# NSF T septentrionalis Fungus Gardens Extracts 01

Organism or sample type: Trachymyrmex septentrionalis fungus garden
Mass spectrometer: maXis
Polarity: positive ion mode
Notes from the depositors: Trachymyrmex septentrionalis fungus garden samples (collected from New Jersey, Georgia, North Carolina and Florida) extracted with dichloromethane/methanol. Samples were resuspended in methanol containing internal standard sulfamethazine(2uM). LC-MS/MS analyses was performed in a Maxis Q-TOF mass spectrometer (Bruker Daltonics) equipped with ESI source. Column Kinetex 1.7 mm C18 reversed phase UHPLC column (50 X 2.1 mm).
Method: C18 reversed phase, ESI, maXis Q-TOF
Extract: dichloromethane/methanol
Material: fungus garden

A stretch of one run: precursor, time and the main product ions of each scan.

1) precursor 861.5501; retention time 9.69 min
strong (>30%): 415.1739 471.2372 527.2992
medium (5-30%): 416.1757 472.2421 528.2993 563.2260 564.2330 581.2319 619.2867 675.3529 676.3588 731.4131 861.5571

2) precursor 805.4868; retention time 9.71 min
strong (>30%): 415.1765 416.1756 471.2357 527.3015
medium (5-30%): 231.0966 293.1004 366.3702 441.3255 443.3410 472.2417 528.3104 731.4202 747.5319 803.5560

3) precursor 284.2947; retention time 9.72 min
strong (>30%): 284.2921
medium (5-30%): 186.1855 198.0360
weak (<5%): 224.8543 240.2726

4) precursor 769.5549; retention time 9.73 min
strong (>30%): 334.1648 352.1768
medium (5-30%): 316.1511 323.1575 335.1659 350.1564 353.1797 367.3750 394.1825 407.3311 421.2618 430.2984 652.4656 713.4653

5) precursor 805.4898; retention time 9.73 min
strong (>30%): 415.1782 416.1752 471.2384 527.3046
medium (5-30%): 199.1082 295.1834 299.1936 366.3732 417.1729 440.2229 441.3087 443.3370 472.2507 747.4985

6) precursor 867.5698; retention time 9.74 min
strong (>30%): 193.0967 248.0323 266.0424 284.0538 291.0745 309.0850 327.0965
medium (5-30%): 184.0380 206.0190 231.0542 249.0619 273.0640 328.1010 366.3741

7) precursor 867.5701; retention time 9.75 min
strong (>30%): 193.0958 248.0336 249.0639 266.0408 273.0641 284.0546 291.0733 309.0848 327.0945
medium (5-30%): 168.0624 184.0396 267.0407 268.2611 292.0764

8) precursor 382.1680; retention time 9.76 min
strong (>30%): 199.9657
medium (5-30%): 165.9756 200.9691 201.9609
weak (<5%): 166.9823 167.9859 188.9703 202.9663 297.2996 298.3044

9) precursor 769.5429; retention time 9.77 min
strong (>30%): 334.1655 769.5356
medium (5-30%): 261.1621 270.1502 316.1534 332.1560 352.1716 421.2583 602.4341 652.4476 706.5501 709.5143 766.5034 767.1533

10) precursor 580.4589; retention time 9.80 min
strong (>30%): 262.1062 264.1214
medium (5-30%): 191.1404 192.1346 209.1170 218.1170 220.0921 221.0981 234.1138 236.1304 252.1267 254.1343 282.1296 470.1859

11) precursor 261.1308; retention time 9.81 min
strong (>30%): 261.1318
medium (5-30%): 174.0848 183.1162 184.0925 185.0945 218.0909 225.0708 242.1263 259.1745

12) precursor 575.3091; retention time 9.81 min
strong (>30%): 233.1090 265.1599 343.2059 344.2085
medium (5-30%): 167.9916 181.0982 234.1121 262.1146 266.1620 363.1722 364.3627 572.4047 573.4095 575.3149

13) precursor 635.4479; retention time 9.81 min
strong (>30%): 633.4326 635.4415
medium (5-30%): 213.0908 238.2162 247.2040 268.0213 409.1804 420.3085 466.1130 469.3176 515.4415 522.3261 524.3204 575.4560

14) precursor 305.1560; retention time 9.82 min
strong (>30%): 305.1572
medium (5-30%): 202.1270 217.9397 218.1913 226.1274 229.1623 230.8921 251.1538 259.1750 261.1614 303.1312
weak (<5%): 200.1613 257.2209

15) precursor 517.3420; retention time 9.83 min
strong (>30%): 251.0465 307.1092 363.1692
medium (5-30%): 189.1599 308.1121 364.1756
weak (<5%): 225.1222 251.0955 252.0538 365.1771 419.2426 459.3881 514.5280 515.3455

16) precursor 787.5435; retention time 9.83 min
strong (>30%): 727.5217 787.5361
medium (5-30%): 184.0773 188.1516 247.1510 300.1680 332.2122 334.2092 392.3950 435.2805 703.3964 705.5453 706.5556 728.5141

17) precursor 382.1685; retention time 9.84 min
strong (>30%): 199.9660
medium (5-30%): 166.9846 200.9666 201.9618 298.3138
weak (<5%): 165.9765 284.2965 298.2202

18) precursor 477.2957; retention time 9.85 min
strong (>30%): 310.3098
medium (5-30%): 168.9959 201.0887 224.1219 253.0415 308.2453 309.1076 310.1103 311.3138 362.2297 402.2356 430.2170
weak (<5%): 234.2211 308.9706

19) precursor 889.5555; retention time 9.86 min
strong (>30%): 306.0360 349.0800 846.5117 887.5902 889.5493
medium (5-30%): 217.1067 307.0336 361.1990 392.2950 394.3947 395.1768 443.2126 568.3218 886.5684

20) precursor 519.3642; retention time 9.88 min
strong (>30%): 251.0515 307.1068 363.1754 407.2375 519.3664
medium (5-30%): 208.1788 233.0590 241.0915 256.2147 261.1094 295.1163 377.1880 448.2502 517.3511

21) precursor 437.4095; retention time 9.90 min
strong (>30%): 435.3618
medium (5-30%): 174.1397 199.1102 205.1942 223.2249 224.0222 254.0371 266.2830 296.2473 317.0665 323.2319 325.2445 396.3532 419.3372

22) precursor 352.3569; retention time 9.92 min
strong (>30%): 352.3594
medium (5-30%): 169.9868 185.1311 197.1334 213.1203 264.2330 298.3106 309.1562 350.1652 350.1974
weak (<5%): 191.0052 270.2738 284.2711 292.1454

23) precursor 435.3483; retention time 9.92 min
strong (>30%): 433.3484
medium (5-30%): 209.1286 211.1495 217.2034 259.2475 261.2636 266.0334 266.1365 266.2798 300.2770 376.3534 384.3721 404.2843 416.3473

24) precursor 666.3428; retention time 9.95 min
strong (>30%): 351.2674 666.3437
medium (5-30%): 352.2762 353.2683 353.2904 356.1205 369.3079 370.3146 387.3251 492.3223 499.3594 610.2959 663.5008 664.4730

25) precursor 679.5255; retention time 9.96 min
strong (>30%): 279.1312 391.2593 392.2643 465.3299 521.3889
medium (5-30%): 233.1281 251.1383 253.1310 352.2824 437.3299 483.3351 551.3353 595.4710 677.4661

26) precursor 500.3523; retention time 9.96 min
strong (>30%): 390.2666 500.3537
medium (5-30%): 182.1963 259.0406 263.1283 270.1180 278.1382 318.2375 335.2564 372.2499 372.8321 383.2731 497.3900 498.3648

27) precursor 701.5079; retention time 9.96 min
strong (>30%): 701.5057
medium (5-30%): 308.2886 359.0308 589.3830 591.3954 603.5305 698.3703 699.3816
weak (<5%): 235.2089 317.2410 393.3143 474.4279 596.3857 699.4445

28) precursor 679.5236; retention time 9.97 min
strong (>30%): 391.2592 392.2595 521.3962
medium (5-30%): 252.1446 279.1379 409.2734 465.3408 483.3394 521.4543 568.4141 595.4637 621.4301 677.4182 677.4807

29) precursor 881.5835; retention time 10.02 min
strong (>30%): 198.0537 266.0440 305.0901 323.0959 341.1094
medium (5-30%): 186.0737 281.0539 284.0437 284.0981 306.0935 389.1620 704.6783 845.5020 846.6592

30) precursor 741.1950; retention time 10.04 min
strong (>30%): 225.0401 239.0587 239.0980 240.0590 299.0591 359.0294
medium (5-30%): 173.1402 221.0463 240.1006 281.0482 282.0530 355.0708 478.9612 599.4945
